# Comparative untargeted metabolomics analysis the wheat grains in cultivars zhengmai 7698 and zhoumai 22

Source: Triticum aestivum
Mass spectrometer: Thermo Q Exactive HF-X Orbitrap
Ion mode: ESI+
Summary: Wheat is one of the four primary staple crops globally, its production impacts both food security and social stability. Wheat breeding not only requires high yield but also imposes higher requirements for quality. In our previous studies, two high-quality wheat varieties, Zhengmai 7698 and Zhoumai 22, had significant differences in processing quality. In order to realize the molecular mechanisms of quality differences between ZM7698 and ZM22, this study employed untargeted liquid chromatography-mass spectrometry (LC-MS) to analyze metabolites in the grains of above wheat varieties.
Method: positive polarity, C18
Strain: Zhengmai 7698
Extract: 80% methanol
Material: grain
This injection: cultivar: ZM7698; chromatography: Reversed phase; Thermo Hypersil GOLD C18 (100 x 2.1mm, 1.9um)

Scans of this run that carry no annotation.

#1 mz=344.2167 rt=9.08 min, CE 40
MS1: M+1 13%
62.9824 | 4
84.9603 | 4
90.9771 | 100
150.8561 | 3
215.2483 | 3
267.7390 | 3
276.2296 | 41
300.9499 | 4

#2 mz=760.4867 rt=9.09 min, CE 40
60.0815 | 4
86.0969 | 21
124.9999 | 17
184.0732 | 100

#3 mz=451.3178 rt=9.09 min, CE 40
64.9781 | 4
89.0597 | 4
135.0029 | 3
215.8288 | 3
216.0405 | 28
300.9747 | 6
451.3122 | 100

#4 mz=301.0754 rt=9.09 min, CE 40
216.0183 | 11
216.0610 | 6
245.0777 | 7
301.0796 | 100

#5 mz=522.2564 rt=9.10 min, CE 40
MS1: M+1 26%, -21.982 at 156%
58.0295 | 2
124.9376 | 28
142.9480 | 5
167.9795 | 3
184.0735 | 7
185.0776 | 2
198.9742 | 100
216.9848 | 11
337.2741 | 3
448.2183 | 3
461.2038 | 10
504.2447 | 2
522.2565 | 97

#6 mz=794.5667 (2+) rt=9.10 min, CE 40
214.0312 | 70
484.3246 | 100
502.3294 | 38
632.5593 | 27

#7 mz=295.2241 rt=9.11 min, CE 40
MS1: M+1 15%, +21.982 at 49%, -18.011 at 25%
55.0548 | 2
58.0658 | 4
69.0702 | 3
81.0701 | 3
84.9600 | 2
90.9771 | 94
95.0853 | 3
104.1066 | 3
107.0855 | 2
131.9458 | 2
158.9641 | 57
184.0696 | 3
226.9511 | 26
295.2239 | 100

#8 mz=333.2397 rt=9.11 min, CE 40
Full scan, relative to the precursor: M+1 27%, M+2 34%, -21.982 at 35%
64.9778 | 1
67.0548 | 1
84.9600 | 1
135.0030 | 13
180.1747 | 1
264.9598 | 2
300.9468 | 4
300.9890 | 2
301.0777 | 4
301.1396 | 3
305.1772 | 2
333.2397 | 100

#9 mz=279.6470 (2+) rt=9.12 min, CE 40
67.0549 | 22
81.0705 | 30
95.0859 | 26
104.1073 | 24
109.1016 | 18
129.5244 | 30
148.5321 | 23
157.5376 | 34
184.0735 | 28
240.0997 | 17
262.2248 | 23
263.2368 | 21
279.6470 | 100
319.1944 | 18

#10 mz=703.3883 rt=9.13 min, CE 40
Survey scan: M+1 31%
90.9764 | 6
158.9635 | 4
184.0729 | 5
226.9504 | 5
249.2820 | 3
300.9396 | 5
300.9817 | 9
362.9232 | 3
365.1034 | 5
503.7648 | 3
541.3333 | 21
550.4380 | 3
648.3677 | 3
703.3786 | 100

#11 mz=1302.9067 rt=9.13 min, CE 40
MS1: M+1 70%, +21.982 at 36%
98.9846 | 5
104.1073 | 14
124.9999 | 23
184.0733 | 100
185.0771 | 7
520.3391 | 14
521.3432 | 7
782.5674 | 11
783.5714 | 18
784.5801 | 4
1302.9072 | 8

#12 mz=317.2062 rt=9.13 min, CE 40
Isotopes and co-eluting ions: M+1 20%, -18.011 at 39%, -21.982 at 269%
56.9655 | 1
62.9824 | 37
104.9927 | 2
257.0676 | 1
285.0580 | 1
300.9678 | 5
317.2068 | 100

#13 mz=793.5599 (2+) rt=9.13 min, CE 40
176.9927 | 32
184.0734 | 17
195.0035 | 42
198.9743 | 93
215.2284 | 60
300.9517 | 17
337.2742 | 32
439.2191 | 35
457.2325 | 100
484.3232 | 26
502.3287 | 71
775.4819 | 19
782.5587 | 19
804.5408 | 21

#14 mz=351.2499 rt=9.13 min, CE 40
56.9650 | 15
71.9518 | 4
90.9771 | 7
97.9681 | 3
110.9756 | 5
128.9862 | 3
282.9025 | 3
300.9614 | 4
319.1942 | 100
320.1978 | 12
337.2047 | 75
338.2075 | 10
351.2551 | 24

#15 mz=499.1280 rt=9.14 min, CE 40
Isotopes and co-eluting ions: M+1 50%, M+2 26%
58.0657 | 3
90.9770 | 27
124.9374 | 6
158.9640 | 12
167.9799 | 4
180.9578 | 2
195.0035 | 3
226.9513 | 28
236.1490 | 10
300.9540 | 7
319.1936 | 3
337.2047 | 2
467.3522 | 6
499.1275 | 100

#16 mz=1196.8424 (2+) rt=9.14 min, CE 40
259.3549 | 8
300.9603 | 100
714.3714 | 29
804.5502 | 41
805.5540 | 23
806.5602 | 22
807.5638 | 12
1061.6345 | 11
1931.0007 | 9

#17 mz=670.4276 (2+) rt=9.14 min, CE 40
104.1073 | 100
125.0000 | 13
163.0154 | 12
180.9572 | 11
184.0735 | 11
198.9678 | 8
214.0833 | 9
319.1947 | 21
337.2048 | 14
502.3290 | 40
530.3086 | 17
670.4277 | 50
838.5264 | 8
1236.7513 | 10

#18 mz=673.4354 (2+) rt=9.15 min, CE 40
104.1074 | 95
146.9818 | 39
203.0085 | 28
213.6714 | 100
262.0811 | 28
300.9756 | 21
483.2471 | 39
502.3285 | 26
542.3235 | 60
543.3221 | 17
621.4871 | 15
745.4793 | 22
804.5467 | 51
805.5585 | 16

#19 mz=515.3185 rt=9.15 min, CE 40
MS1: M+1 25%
62.9822 | 1
104.1074 | 3
136.9307 | 1
154.9415 | 1
172.9522 | 1
203.0532 | 1
300.9610 | 4
317.2067 | 1
362.2335 | 1
457.2315 | 2
458.2379 | 1
460.2155 | 1
501.3306 | 1
515.3185 | 100

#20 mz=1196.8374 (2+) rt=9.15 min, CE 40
300.9717 | 100
381.2508 | 17
474.4249 | 17
483.2463 | 45
542.3206 | 39
709.7919 | 20
709.9079 | 25
745.4808 | 19
804.5497 | 97
805.5512 | 52
806.5603 | 59
1061.6445 | 40
1523.1356 | 19
1551.3049 | 17

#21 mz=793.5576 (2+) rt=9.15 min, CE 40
124.9371 | 18
176.9923 | 25
184.0735 | 19
195.0029 | 66
198.9743 | 98
300.9567 | 29
337.2733 | 46
439.2218 | 43
457.2315 | 100
484.3232 | 28
502.3290 | 66
775.4886 | 22
782.5610 | 20
804.5451 | 25

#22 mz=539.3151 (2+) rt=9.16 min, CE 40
86.0969 | 11
104.1073 | 64
105.1108 | 2
124.9998 | 3
162.9467 | 2
180.9573 | 4
184.0735 | 6
319.1943 | 6
337.2044 | 3
473.1978 | 3
502.3299 | 5
509.7758 | 5
539.3165 | 100
974.5143 | 3

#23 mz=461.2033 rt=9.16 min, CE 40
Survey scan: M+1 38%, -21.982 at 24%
124.9376 | 8
180.9636 | 1
214.0171 | 1
214.0570 | 1
461.2034 | 100

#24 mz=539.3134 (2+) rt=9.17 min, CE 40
86.0969 | 17
104.1072 | 98
105.1107 | 3
124.9999 | 5
162.9466 | 3
180.9572 | 6
184.0735 | 8
319.1944 | 9
337.2050 | 5
473.1970 | 6
502.3293 | 7
509.7761 | 8
539.3152 | 100
974.5188 | 5

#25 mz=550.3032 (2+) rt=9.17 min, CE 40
86.0968 | 11
104.1071 | 100
105.1106 | 3
180.9573 | 4
203.0078 | 12
262.0809 | 6
319.1940 | 13
337.2044 | 8
502.3297 | 4
550.2957 | 4
601.1606 | 6
893.4001 | 20
894.4023 | 7
996.5013 | 4

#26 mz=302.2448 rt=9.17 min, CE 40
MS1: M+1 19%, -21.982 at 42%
62.5028 | 1
302.2454 | 100

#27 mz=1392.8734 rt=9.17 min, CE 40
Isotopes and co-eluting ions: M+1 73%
104.1073 | 68
146.9817 | 73
300.9501 | 11
483.2481 | 27
484.2503 | 11
542.3214 | 58
543.3248 | 31
745.4745 | 11
746.4791 | 13
804.5508 | 64
805.5540 | 100
806.5642 | 15
1324.8877 | 83
1325.8970 | 15

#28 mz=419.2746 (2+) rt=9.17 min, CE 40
86.0970 | 8
104.1073 | 12
112.9913 | 7
129.5244 | 15
138.5296 | 7
148.5322 | 15
157.5376 | 25
184.0735 | 17
240.1001 | 5
270.6417 | 6
279.6469 | 100
280.1487 | 26
319.1934 | 7
337.2059 | 5

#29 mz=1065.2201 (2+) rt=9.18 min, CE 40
146.9816 | 56
216.6441 | 24
216.6711 | 23
483.2484 | 42
484.2508 | 50
485.2539 | 56
486.2556 | 23
542.3211 | 55
543.3243 | 84
544.3270 | 100
545.3326 | 51
804.5582 | 25
805.5527 | 17
894.4111 | 14

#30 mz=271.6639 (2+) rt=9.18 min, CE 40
67.0549 | 13
81.0704 | 14
86.0969 | 11
95.0860 | 10
104.1074 | 50
130.5411 | 9
140.5433 | 21
149.5488 | 100
150.0499 | 16
156.5566 | 16
158.5545 | 10
240.0997 | 18
280.0797 | 15
321.2274 | 11

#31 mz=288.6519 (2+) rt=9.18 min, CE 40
67.0550 | 5
86.0969 | 7
90.9771 | 100
104.1073 | 16
124.9997 | 5
149.5487 | 9
150.0497 | 9
150.5477 | 6
184.0734 | 13
220.9346 | 66
240.0997 | 11
257.0636 | 7
272.1596 | 12
272.6593 | 6

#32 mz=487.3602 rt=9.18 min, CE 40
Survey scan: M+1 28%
90.9770 | 1
136.9311 | 8
154.9415 | 8
172.9522 | 4
192.9583 | 2
210.9684 | 6
228.9789 | 3
300.9735 | 3
319.1931 | 3
337.2035 | 2
350.8929 | 1
455.1856 | 8
473.1972 | 15
487.3602 | 100

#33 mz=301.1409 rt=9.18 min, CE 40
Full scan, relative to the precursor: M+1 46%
142.1426 | 1
245.0770 | 2
301.1408 | 100

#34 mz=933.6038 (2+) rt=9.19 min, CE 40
146.9818 | 30
213.4309 | 14
213.4507 | 100
300.9677 | 32
483.2458 | 39
484.2516 | 11
502.3265 | 11
542.3197 | 74
543.3238 | 15
745.4725 | 9
804.5535 | 33
805.5543 | 12
866.5178 | 18
1324.8824 | 8

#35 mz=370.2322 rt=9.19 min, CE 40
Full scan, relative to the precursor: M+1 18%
73.0474 | 43
90.9771 | 94
91.0579 | 45
105.0734 | 3
167.0560 | 3
266.9995 | 4
268.9779 | 20
285.0096 | 39
299.0615 | 6
300.9673 | 11
302.2454 | 100
303.2502 | 9
338.1991 | 3
355.0698 | 53

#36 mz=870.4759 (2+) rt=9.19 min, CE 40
146.9819 | 32
151.0221 | 25
221.5960 | 56
221.6164 | 54
300.9640 | 100
301.0183 | 24
380.7115 | 25
483.2479 | 63
542.3204 | 72
543.3302 | 26
601.1461 | 24
709.9831 | 29
1104.3345 | 24
1631.0658 | 35

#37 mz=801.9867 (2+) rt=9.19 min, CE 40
146.9818 | 39
163.0156 | 23
184.0735 | 31
300.9653 | 53
319.1946 | 28
337.2052 | 23
483.2476 | 59
502.3305 | 100
520.2947 | 25
521.3004 | 38
523.3137 | 24
542.3237 | 91
661.4216 | 35
1100.7529 | 28

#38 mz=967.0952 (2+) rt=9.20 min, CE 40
213.3339 | 56
213.3600 | 100
228.4158 | 8
300.9671 | 44
461.2044 | 11
483.2444 | 15
542.3195 | 18
685.3603 | 18
686.3686 | 12
804.5485 | 14
1217.8008 | 8

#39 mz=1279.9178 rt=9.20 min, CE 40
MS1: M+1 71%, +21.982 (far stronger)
98.9846 | 4
104.1073 | 27
124.9999 | 20
146.9817 | 2
184.0733 | 100
185.0770 | 3
483.2483 | 6
520.3393 | 18
542.3218 | 14
760.5876 | 24
761.5897 | 3
1279.9081 | 14

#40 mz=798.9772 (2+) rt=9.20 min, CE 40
184.0733 | 28
185.0426 | 9
243.0839 | 14
300.9520 | 16
319.1956 | 8
335.2580 | 10
337.2739 | 8
473.1956 | 9
519.2922 | 100
521.3076 | 66
539.3134 | 20
539.8145 | 10
1493.8539 | 9
1494.8384 | 12

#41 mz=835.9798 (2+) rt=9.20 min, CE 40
146.9819 | 61
300.9709 | 100
483.2486 | 50
542.3227 | 74
543.3243 | 21
653.4636 | 14
710.9491 | 15
711.0722 | 27
768.5485 | 27
777.5121 | 14
805.5518 | 15
867.5193 | 17
868.5332 | 14
1027.5703 | 14

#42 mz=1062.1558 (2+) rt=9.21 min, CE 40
146.9817 | 16
300.9745 | 4
337.2739 | 6
483.2480 | 51
484.2521 | 9
542.3214 | 100
543.3249 | 21

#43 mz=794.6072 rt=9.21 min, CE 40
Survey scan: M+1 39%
81.0706 | 1
86.0968 | 2
95.0861 | 2
124.9992 | 1
184.0738 | 1
195.0042 | 2
198.9753 | 2
300.9440 | 1
300.9833 | 2
457.2346 | 2
458.2362 | 2
484.3258 | 3
502.3318 | 3
794.6139 | 100

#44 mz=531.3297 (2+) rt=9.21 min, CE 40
86.0969 | 26
104.1072 | 100
124.9998 | 7
182.9901 | 4
195.0033 | 8
204.0635 | 5
240.0991 | 5
262.9571 | 4
300.9691 | 7
321.2270 | 4
486.2805 | 5
502.3313 | 15
522.3211 | 6
542.3080 | 6

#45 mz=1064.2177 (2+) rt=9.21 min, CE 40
146.9817 | 34
300.9806 | 11
337.2742 | 7
338.2761 | 5
483.2482 | 42
484.2515 | 50
485.2535 | 30
542.3215 | 72
543.3246 | 100
544.3273 | 76
545.3296 | 9
804.5537 | 5
893.4003 | 6
961.3820 | 8

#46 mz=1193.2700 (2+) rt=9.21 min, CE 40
213.4960 | 100
300.9455 | 13
300.9859 | 9
319.1942 | 8
483.2468 | 15
502.3285 | 9
542.3206 | 24
802.5620 | 5
804.5476 | 13
871.8966 | 6
895.4161 | 6
997.4984 | 14
1946.1561 | 5
1982.1333 | 7

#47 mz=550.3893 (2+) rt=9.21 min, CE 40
86.0969 | 15
104.1072 | 100
146.9816 | 3
180.9575 | 4
203.0081 | 12
262.0815 | 6
319.1944 | 26
337.2048 | 18
502.3292 | 15
558.2876 | 3
601.1603 | 5
893.4008 | 21
894.4047 | 7
996.4993 | 4

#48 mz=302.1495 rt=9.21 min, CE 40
216.0023 | 100
216.0372 | 73

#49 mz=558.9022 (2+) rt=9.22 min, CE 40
81.0706 | 32
83.0862 | 26
86.0970 | 27
95.0860 | 42
104.1074 | 100
109.1016 | 28
157.5373 | 25
213.8513 | 51
245.2265 | 35
263.2368 | 70
279.6472 | 83
280.2636 | 68
319.1946 | 25
499.2222 | 30

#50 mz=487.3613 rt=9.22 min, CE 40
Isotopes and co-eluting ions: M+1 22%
90.9770 | 1
136.9309 | 3
154.9416 | 4
172.9520 | 2
192.9584 | 1
210.9678 | 2
216.0520 | 2
228.9781 | 2
305.1551 | 1
319.1935 | 1
337.2054 | 1
455.1865 | 4
473.1974 | 7
487.3601 | 100

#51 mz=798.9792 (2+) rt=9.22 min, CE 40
119.0855 | 6
121.1008 | 6
127.0387 | 9
184.0734 | 19
185.0420 | 10
243.0844 | 15
300.9539 | 18
335.2571 | 8
337.2766 | 10
519.2928 | 100
521.3081 | 68
539.3142 | 19
711.5081 | 7
798.9793 | 8

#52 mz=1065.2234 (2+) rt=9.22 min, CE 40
146.9823 | 66
221.6140 | 31
300.9679 | 67
483.2501 | 43
484.2520 | 59
485.2569 | 45
542.3220 | 72
543.3265 | 83
544.3304 | 100
545.3297 | 47
804.5477 | 49
806.5573 | 26
961.3862 | 26
962.3898 | 21

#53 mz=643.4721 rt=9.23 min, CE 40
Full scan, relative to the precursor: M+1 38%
56.9655 | 3
84.9603 | 15
86.0970 | 3
238.1114 | 4
300.9817 | 4
316.1944 | 13
318.2103 | 42
334.2050 | 9
336.2209 | 64
337.2243 | 4
364.2156 | 100
365.2197 | 6
461.2034 | 3
463.2090 | 4

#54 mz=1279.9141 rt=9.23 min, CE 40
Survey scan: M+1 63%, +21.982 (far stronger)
98.9847 | 5
104.1073 | 27
124.9999 | 21
146.9816 | 3
184.0733 | 100
185.0768 | 2
483.2474 | 6
520.3395 | 19
542.3215 | 14
760.5867 | 27
761.5848 | 2
1279.9098 | 12

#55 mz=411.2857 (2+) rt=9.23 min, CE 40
83.0860 | 25
86.0969 | 49
97.0652 | 11
124.9999 | 16
149.5489 | 20
163.0155 | 18
271.6583 | 19
319.1943 | 100
320.1975 | 20
337.2047 | 65
338.2086 | 13
502.3289 | 76
503.3323 | 21
504.3434 | 13

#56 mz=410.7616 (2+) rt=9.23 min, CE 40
69.0705 | 10
83.0861 | 19
86.0969 | 45
97.0652 | 11
124.9999 | 16
149.5491 | 14
163.0154 | 16
271.6584 | 14
319.1942 | 100
320.1976 | 16
337.2047 | 66
338.2086 | 10
502.3288 | 73
503.3318 | 17

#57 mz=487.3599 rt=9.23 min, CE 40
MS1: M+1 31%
90.9769 | 1
136.9310 | 3
154.9419 | 3
172.9519 | 2
192.9584 | 1
210.9683 | 2
228.9785 | 1
300.9553 | 1
305.1553 | 1
319.1902 | 1
455.1867 | 3
473.1972 | 6
474.2007 | 1
487.3602 | 100

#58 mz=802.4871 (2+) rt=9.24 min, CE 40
124.9999 | 36
163.0155 | 30
184.0734 | 22
216.8696 | 17
319.1942 | 38
337.2058 | 21
502.3289 | 100
503.3332 | 36
504.3445 | 22
542.3210 | 21
661.9271 | 30
662.4274 | 28
1101.7617 | 24
1102.7660 | 25

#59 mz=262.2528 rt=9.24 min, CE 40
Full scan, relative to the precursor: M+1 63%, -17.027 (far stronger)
55.0550 | 11
67.0548 | 76
69.0705 | 13
79.0548 | 17
81.0703 | 100
93.0703 | 21
95.0858 | 100
107.0858 | 14
109.1013 | 59
121.1012 | 15
123.1168 | 28
133.1012 | 13
137.1324 | 12
245.2263 | 25

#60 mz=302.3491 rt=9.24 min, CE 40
215.9995 | 100

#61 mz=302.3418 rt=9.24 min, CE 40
214.6132 | 100

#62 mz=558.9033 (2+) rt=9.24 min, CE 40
81.0704 | 30
83.0861 | 21
95.0860 | 37
97.1015 | 14
104.1074 | 33
109.1015 | 24
123.1168 | 13
157.5371 | 15
215.7370 | 20
245.2263 | 44
256.2633 | 53
263.2370 | 94
279.6470 | 51
280.2635 | 100

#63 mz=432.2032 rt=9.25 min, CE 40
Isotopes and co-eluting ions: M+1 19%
90.9772 | 4
300.9707 | 5
302.2452 | 100
303.2479 | 6

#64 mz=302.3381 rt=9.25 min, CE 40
300.9373 | 1
300.9805 | 2
302.2454 | 100
302.3279 | 1

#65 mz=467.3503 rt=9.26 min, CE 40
51.9220 | 2
51.9259 | 3
51.9287 | 3
64.9781 | 6
194.9366 | 3
213.9549 | 3
213.9769 | 2
214.0200 | 2
214.2186 | 14
214.2439 | 10
262.9223 | 5
300.9504 | 4
449.3017 | 4
467.3456 | 100

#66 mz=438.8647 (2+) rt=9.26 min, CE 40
159.6088 | 54
160.1106 | 8
168.6141 | 60
169.1158 | 9
175.6221 | 6
177.6194 | 5
299.2367 | 100
299.7385 | 35
300.2403 | 3
438.8655 | 3

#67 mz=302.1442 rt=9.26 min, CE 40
217.0849 | 100

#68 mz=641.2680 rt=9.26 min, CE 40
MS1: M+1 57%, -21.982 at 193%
124.9376 | 8
268.9799 | 2
286.9902 | 59
300.9622 | 3
461.2036 | 100
462.2094 | 6
641.2667 | 36

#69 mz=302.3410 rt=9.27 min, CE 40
213.4628 | 100

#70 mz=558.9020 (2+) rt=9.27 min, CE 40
81.0705 | 39
83.0860 | 24
95.0860 | 46
97.1016 | 18
109.1016 | 30
121.1017 | 14
123.1169 | 17
133.1009 | 13
135.1167 | 15
245.2265 | 43
256.2636 | 40
263.2370 | 98
279.6468 | 27
280.2634 | 100

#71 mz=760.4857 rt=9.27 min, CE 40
60.0815 | 3
86.0969 | 20
124.9999 | 16
167.9797 | 2
184.0732 | 100

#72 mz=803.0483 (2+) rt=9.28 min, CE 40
124.9997 | 45
163.0158 | 31
184.0726 | 26
213.3667 | 59
213.3928 | 49
300.9576 | 27
319.1932 | 28
337.2059 | 26
502.3295 | 100
503.3317 | 44
504.3428 | 40
662.4259 | 37
803.0507 | 70
1102.7639 | 34

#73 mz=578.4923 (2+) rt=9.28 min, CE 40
159.6088 | 44
160.1105 | 5
168.6142 | 57
169.1159 | 7
175.6221 | 5
177.6194 | 4
213.3547 | 4
299.2368 | 100
299.7386 | 25
438.8648 | 22
439.3666 | 11

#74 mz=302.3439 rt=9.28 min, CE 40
300.9529 | 1
302.2452 | 100

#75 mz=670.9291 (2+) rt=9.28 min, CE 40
104.1073 | 100
124.9998 | 15
163.0153 | 12
180.9573 | 13
214.8338 | 11
319.1946 | 20
337.2045 | 14
473.1981 | 9
502.3297 | 40
503.3316 | 10
530.3091 | 13
530.8083 | 8
670.9285 | 34
1236.7448 | 10

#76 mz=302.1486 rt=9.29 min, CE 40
300.9407 | 1
300.9826 | 1
302.1650 | 1
302.2452 | 100
302.3246 | 1

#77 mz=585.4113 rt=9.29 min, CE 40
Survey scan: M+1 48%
65.0430 | 3
65.0474 | 2
86.0966 | 1
146.9819 | 1
203.0528 | 1
300.9369 | 1
300.9799 | 2
313.2737 | 1
518.3220 | 2
585.4119 | 100

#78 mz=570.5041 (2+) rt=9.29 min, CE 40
89.0602 | 8
160.6254 | 28
169.6307 | 19
214.1510 | 10
291.2479 | 56
291.7495 | 16
300.2531 | 46
300.7545 | 15
320.2433 | 20
371.2270 | 13
430.8760 | 100
431.3775 | 44
439.8813 | 13
570.5118 | 16

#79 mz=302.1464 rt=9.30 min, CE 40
215.9951 | 56
216.0319 | 100

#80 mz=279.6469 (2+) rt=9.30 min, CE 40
55.0550 | 23
67.0549 | 15
69.0705 | 38
81.0704 | 41
83.0860 | 31
95.0859 | 47
97.1015 | 23
109.1014 | 35
121.1013 | 16
123.1169 | 19
149.1324 | 14
213.7678 | 18
245.2262 | 55
263.2369 | 100

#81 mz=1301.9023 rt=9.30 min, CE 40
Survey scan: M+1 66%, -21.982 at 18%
98.9846 | 4
104.1073 | 15
124.9999 | 19
184.0733 | 100
214.1897 | 2
520.3395 | 20
782.5685 | 28
783.5720 | 3
1301.9012 | 10

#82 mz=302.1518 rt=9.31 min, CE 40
215.8098 | 59
215.8360 | 100

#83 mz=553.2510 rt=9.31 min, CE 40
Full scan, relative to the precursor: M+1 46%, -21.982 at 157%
86.0968 | 3
124.9375 | 14
198.9742 | 100
216.9844 | 2
300.9483 | 4
461.2032 | 91
462.2066 | 3
535.2415 | 2
553.2506 | 86

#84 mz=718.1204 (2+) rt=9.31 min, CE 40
107.0859 | 2
109.1012 | 5
123.1165 | 2
159.6088 | 9
168.6142 | 12
299.2364 | 18
299.7374 | 5
300.9554 | 4
307.2819 | 2
438.8631 | 10
439.3669 | 4
575.5021 | 9
576.5057 | 100
577.5115 | 40

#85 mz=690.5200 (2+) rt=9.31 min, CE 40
124.9995 | 12
163.0158 | 13
300.9430 | 16
300.9863 | 16
319.1945 | 100
320.1975 | 21
337.2049 | 75
338.2073 | 13
410.7609 | 31
411.2638 | 19
411.7696 | 14
502.3293 | 96
503.3311 | 24
504.3411 | 15

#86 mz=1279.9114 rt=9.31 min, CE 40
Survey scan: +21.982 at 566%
98.9845 | 4
104.1074 | 8
124.9999 | 18
146.9817 | 4
184.0733 | 100
185.0768 | 6
496.3389 | 7
520.3372 | 3
542.3226 | 3
760.5883 | 4
783.5682 | 3
784.5811 | 12
804.5503 | 10
1279.9133 | 9

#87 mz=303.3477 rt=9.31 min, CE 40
215.9575 | 42
215.9933 | 100
221.6048 | 62

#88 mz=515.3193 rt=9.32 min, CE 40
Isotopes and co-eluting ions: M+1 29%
104.1074 | 1
300.9440 | 1
300.9880 | 1
515.3182 | 100

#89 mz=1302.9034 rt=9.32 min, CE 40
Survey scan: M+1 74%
98.9846 | 4
104.1073 | 15
125.0000 | 19
184.0733 | 100
185.0770 | 8
213.8680 | 2
520.3398 | 14
521.3433 | 8
782.5682 | 10
783.5720 | 18
784.5822 | 2
1302.9067 | 10

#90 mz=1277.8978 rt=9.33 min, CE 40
98.9846 | 4
104.1073 | 3
124.9999 | 19
184.0733 | 100
496.3394 | 11
782.5685 | 21
1277.9026 | 9

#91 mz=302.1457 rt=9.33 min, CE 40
213.5954 | 100
